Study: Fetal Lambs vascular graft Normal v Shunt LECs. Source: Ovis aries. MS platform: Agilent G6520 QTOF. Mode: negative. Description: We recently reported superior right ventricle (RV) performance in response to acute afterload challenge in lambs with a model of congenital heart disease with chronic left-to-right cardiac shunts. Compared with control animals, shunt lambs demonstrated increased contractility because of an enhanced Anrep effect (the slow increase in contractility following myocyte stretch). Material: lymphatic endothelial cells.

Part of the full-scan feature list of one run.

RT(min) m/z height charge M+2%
31.72 216.924 1.5e3 - -
31.72 408.861 1.4e3 - -
31.72 1016.988 1.0e3 1 -
31.72 440.859 9.0e2 - -
31.74 486.942 8.7e2 - -
31.76 280.235 1.5e3 - -
31.76 1176.233 1.0e3 - -
31.77 285.102 1.5e3 - -
31.77 192.884 1.3e3 - -
31.77 241.216 1.1e3 - -
31.77 280.239 9.0e2 - -
31.79 201.113 1.3e3 - -
31.79 319.230 1.3e3 - -
31.79 223.025 1.2e3 - -
31.79 406.865 1.1e3 - -
31.79 434.883 9.9e2 - -
31.79 187.008 9.0e2 - -
31.81 194.894 1.7e3 - -
31.81 194.933 1.4e3 - -
31.81 196.879 1.4e3 - -
31.81 412.839 1.4e3 - -
31.81 339.199 1.3e3 - -
31.81 691.978 9.3e2 - -
31.82 293.183 1.3e3 - -
31.84 276.949 1.3e3 - -
31.86 172.830 9.6e2 - -
31.86 295.224 8.7e2 - -
31.87 210.930 8.3e2 - -
31.87 484.940 8.2e2 - -
31.89 807.986 9.9e2 - -
31.89 336.963 8.3e2 - -
31.91 243.967 1.3e3 - -
31.91 445.183 9.8e2 - -
31.91 297.153 9.6e2 - -
31.92 203.006 1.0e3 - -
31.92 266.153 9.2e2 - -
31.92 470.885 8.6e2 - -
31.94 534.808 8.6e2 - -
31.94 319.234 8.5e2 - -
31.96 193.033 1.8e3 - -
31.96 254.901 1.6e3 - -
31.96 342.961 1.3e3 - -
31.96 323.008 9.2e2 - -
31.96 249.150 8.2e2 - -
31.97 247.056 1.3e3 - -
31.97 155.946 9.4e2 - -
31.99 177.042 1.5e3 - -
31.99 196.878 1.2e3 - -
31.99 807.984 9.5e2 - -
32.01 252.902 1.2e3 - -
32.01 161.002 9.5e2 - -
32.01 402.977 9.4e2 - -
32.01 396.220 8.5e2 - -
32.01 1031.014 8.3e2 - -
32.02 436.862 1.3e3 - -
32.02 121.035 1.3e3 - -
32.02 352.850 1.1e3 - -
32.02 297.243 9.6e2 - -
32.02 354.852 8.3e2 - -
32.04 182.964 1.3e3 - -
32.06 994.031 1.3e3 - -
32.09 310.901 8.5e2 - -
32.11 181.007 1.0e3 - -
32.11 223.022 1.0e3 - -
32.12 361.010 1.1e3 - -
32.12 352.854 1.0e3 - -
32.12 187.009 9.9e2 - -
32.12 365.015 9.5e2 - -
32.12 295.229 8.5e2 - -
32.14 410.859 1.5e3 - -
32.14 285.100 1.3e3 - -
32.14 201.113 1.2e3 - -
32.14 1161.972 1.1e3 - -
32.14 171.102 9.4e2 - -
32.14 396.217 8.4e2 - -
32.17 297.151 9.6e2 - -
32.17 185.153 9.5e2 - -
32.17 249.972 8.3e2 - -
32.19 408.861 1.4e3 - -
32.21 230.985 8.5e2 - -
32.22 414.843 9.3e2 - -
32.24 194.932 1.2e3 - -
32.24 319.229 1.2e3 - -
32.24 249.976 8.9e2 - -
32.26 978.978 1.6e3 - -
32.26 445.251 8.2e2 - -
32.27 304.986 1.6e3 - -
32.27 293.184 1.4e3 - -
32.27 438.856 1.3e3 - -
32.27 330.980 9.0e2 - -
32.31 278.944 1.6e3 - -
32.32 194.894 1.7e3 - -
32.34 706.994 1.4e3 - -
32.34 247.056 1.4e3 - -
32.34 241.216 1.0e3 - -
32.34 186.971 8.7e2 - -
32.37 412.844 1.4e3 - -
32.37 194.934 1.1e3 - -
32.37 174.955 1.1e3 - -
32.37 440.854 9.9e2 - -
32.41 406.866 1.1e3 - -
32.41 196.877 1.1e3 - -
32.42 445.190 1.3e3 - -
32.42 319.231 1.2e3 - -
32.42 297.152 8.8e2 - -
32.44 192.882 1.5e3 - -
32.46 280.235 1.4e3 - -
32.46 201.112 1.3e3 - -
32.46 218.923 1.3e3 - -
32.46 203.012 1.1e3 - -
32.49 187.007 1.0e3 - -
32.49 280.979 9.0e2 - -
32.51 305.214 1.7e3 - -
32.51 293.182 1.4e3 - -
32.51 258.920 1.3e3 - -
32.51 286.912 9.2e2 - -
32.51 486.939 8.7e2 - -
32.54 291.199 1.5e3 - -
32.54 253.023 8.6e2 - -
32.56 121.032 1.5e3 - -
32.56 218.927 1.1e3 - -
32.56 855.978 1.1e3 - -
32.57 297.244 8.2e2 - -
32.59 432.902 1.0e3 - -
32.61 285.101 1.3e3 - -
32.61 247.057 1.2e3 - -
32.62 177.038 1.1e3 - -
32.62 323.007 8.7e2 - -
32.64 305.219 1.4e3 - -
32.64 161.003 9.6e2 - -
32.66 424.839 1.0e3 - -
32.66 380.978 8.3e2 - -
32.67 222.024 1.1e3 - -
32.67 173.958 1.0e3 - -
32.69 408.860 1.6e3 - -
32.69 121.036 1.3e3 - -
32.69 165.001 9.1e2 - -
32.69 250.023 8.5e2 - -
32.71 243.969 1.4e3 - -
32.71 780.028 1.2e3 - -
32.71 252.902 1.1e3 - -
32.71 350.846 8.4e2 - -
32.72 174.954 1.0e3 - -
32.74 807.992 1.2e3 - -
32.74 293.186 1.2e3 - -
32.74 352.854 1.1e3 - -
32.74 277.202 1.1e3 - -
32.74 295.225 8.9e2 - -
32.76 196.877 1.2e3 - -
32.79 182.964 1.2e3 - -
32.79 496.890 8.3e2 - -
32.79 470.887 8.3e2 - -
32.81 218.925 1.0e3 - -
32.82 691.974 1.2e3 - -
32.82 1008.027 9.9e2 1 -
32.82 181.002 9.2e2 - -
32.84 258.921 1.3e3 - -
32.84 187.008 1.0e3 - -
32.84 361.012 8.7e2 - -
32.84 344.964 8.6e2 - -
32.86 434.878 8.3e2 - -
32.87 436.862 1.4e3 - -
32.87 342.958 1.1e3 - -
32.87 402.973 9.9e2 - -
32.87 352.850 9.4e2 - -
32.87 230.985 9.1e2 - -
32.91 305.217 1.4e3 1 -
32.91 352.854 1.0e3 - -
32.91 361.007 9.0e2 - -
32.91 323.009 8.5e2 - -
32.91 1006.025 8.4e2 - -
32.92 286.915 1.1e3 - -
32.94 336.896 1.5e3 - -
32.94 285.099 1.1e3 - -
32.94 396.218 8.9e2 - -
32.96 474.845 1.4e3 - -
32.96 177.042 1.2e3 - -
32.97 304.990 1.1e3 - -
32.99 192.884 1.2e3 - -
32.99 218.923 1.2e3 - -
33.01 484.940 9.6e2 - -
33.01 440.851 8.7e2 - -
33.02 293.183 1.3e3 - -
33.02 164.999 9.1e2 - -
33.06 436.867 1.3e3 - -
33.06 295.229 9.2e2 - -
33.07 292.891 1.5e3 - -
33.09 241.216 1.3e3 - -
33.09 445.186 9.9e2 - -
33.11 177.043 1.3e3 - -
33.11 258.920 1.2e3 - -
33.11 881.030 1.2e3 - -
33.11 365.022 8.2e2 - -
33.12 855.981 9.5e2 - -
33.12 130.992 9.2e2 - -
33.12 323.004 8.2e2 - -
33.14 280.236 1.3e3 - -
33.16 277.203 1.0e3 - -
33.17 336.900 1.6e3 - -
33.19 352.848 1.1e3 - -
